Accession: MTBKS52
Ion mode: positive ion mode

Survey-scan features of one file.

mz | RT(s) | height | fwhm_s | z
648.205 | 644 | 2.2e1 | 5 | -
494.301 | 644 | 1.0e1 | 4 | -
139.031 | 644 | 6.4e0 | 4 | -
125.973 | 645 | 1.2e1 | 5 | -
519.325 | 645 | 6.9e1 | 10 | -
186.967 | 645 | 6.0e1 | 4 | -
618.268 | 645 | 1.3e1 | 6 | -
335.263 | 646 | 1.0e2 | 6 | -
577.276 | 646 | 3.3e1 | 12 | -
110.019 | 646 | 5.9e1 | 38 | -
241.892 | 646 | 3.2e1 | 5 | -
115.964 | 646 | 2.1e1 | 5 | -
143.961 | 647 | 2.5e1 | 6 | -
101.066 | 649 | 1.6e1 | 6 | -
176.963 | 649 | 6.2e0 | 5 | -
186.964 | 649 | 6.1e1 | 6 | -
1047.557 | 650 | 2.1e1 | 3 | -
492.259 | 650 | 8.1e0 | 5 | -
141.967 | 650 | 9.1e1 | 10 | -
139.991 | 650 | 5.1e1 | 6 | -
130.969 | 650 | 5.0e1 | 16 | -
112.515 | 651 | 2.2e1 | 4 | -
113.018 | 651 | 2.1e1 | 4 | -
299.273 | 651 | 7.1e0 | 4 | -
1046.540 | 651 | 2.3e1 | 4 | -
159.991 | 651 | 8.1e0 | 6 | -
1016.522 | 653 | 2.8e1 | 4 | -
117.930 | 653 | 6.1e0 | 6 | -
184.991 | 653 | 3.5e1 | 7 | -
351.154 | 653 | 1.9e1 | 5 | -
332.121 | 653 | 3.0e0 | 6 | -
110.017 | 654 | 4.5e1 | 7 | -
145.954 | 654 | 1.9e1 | 5 | -
158.004 | 654 | 9.2e0 | 4 | -
169.982 | 655 | 2.0e1 | 7 | -
243.891 | 655 | 1.4e1 | 4 | -
172.972 | 655 | 1.1e1 | 5 | -
137.987 | 655 | 9.6e0 | 4 | -
113.968 | 656 | 7.0e1 | 3 | -
618.311 | 656 | 4.2e0 | 4 | -
101.001 | 656 | 3.0e0 | 2 | -
125.975 | 657 | 1.1e1 | 8 | -
100.508 | 658 | 4.1e1 | 27 | -
182.986 | 658 | 3.5e1 | 7 | -
111.978 | 658 | 2.1e1 | 6 | -
112.516 | 658 | 2.1e1 | 9 | -
223.986 | 658 | 1.2e1 | 5 | -
128.955 | 658 | 6.3e1 | 7 | -
145.949 | 658 | 2.3e1 | 3 | -
144.992 | 659 | 1.2e1 | 4 | -
243.898 | 659 | 1.1e1 | 4 | -
114.014 | 659 | 4.7e0 | 7 | -
432.919 | 659 | 4.6e0 | 4 | -
141.966 | 659 | 9.4e1 | 5 | -
241.888 | 659 | 3.6e1 | 3 | -
141.000 | 659 | 2.6e1 | 4 | -
428.893 | 659 | 7.1e0 | 5 | -
139.987 | 660 | 5.1e1 | 7 | -
186.963 | 661 | 6.4e1 | 9 | -
110.519 | 661 | 9.1e0 | 8 | -
286.899 | 661 | 6.1e0 | 5 | -
113.968 | 661 | 6.8e1 | 4 | -
372.131 | 661 | 5.1e0 | 5 | -
172.986 | 662 | 1.2e1 | 5 | -
182.985 | 662 | 3.5e1 | 4 | -
141.967 | 663 | 9.2e1 | 9 | -
278.219 | 663 | 5.2e1 | 5 | -
111.522 | 663 | 2.6e1 | 3 | -
1016.538 | 663 | 2.1e1 | 4 | -
101.964 | 663 | 6.1e0 | 9 | -
241.884 | 663 | 4.3e1 | 8 | -
117.968 | 664 | 1.3e1 | 5 | -
114.009 | 664 | 7.1e0 | 7 | -
187.960 | 664 | 4.1e0 | 4 | -
696.441 | 665 | 2.2e1 | 6 | -
115.969 | 665 | 3.4e1 | 7 | -
430.908 | 665 | 9.1e0 | 3 | -
160.974 | 665 | 4.4e0 | 4 | -
697.421 | 666 | 5.9e0 | 4 | -
101.074 | 666 | 1.0e1 | 4 | -
188.973 | 666 | 6.1e0 | 5 | -
955.566 | 667 | 1.0e1 | 5 | -
165.988 | 667 | 1.6e1 | 7 | -
112.964 | 668 | 1.8e1 | 2 | -
144.978 | 668 | 1.0e1 | 3 | -
111.977 | 668 | 1.5e1 | 5 | -
499.335 | 668 | 6.1e0 | 3 | -
137.972 | 669 | 1.2e1 | 3 | -
139.989 | 669 | 5.3e1 | 6 | -
111.520 | 669 | 3.8e1 | 11 | -
574.239 | 669 | 1.0e1 | 5 | -
452.247 | 670 | 5.1e1 | 5 | -
263.237 | 670 | 1.3e1 | 3 | -
732.260 | 670 | 9.1e0 | 5 | -
113.966 | 670 | 7.5e1 | 11 | -
288.632 | 670 | 1.9e1 | 4 | -
100.508 | 671 | 3.9e1 | 4 | 1
100.012 | 671 | 1.5e1 | 4 | -
144.982 | 671 | 8.1e0 | 5 | -
240.106 | 671 | 3.4e1 | 3 | -
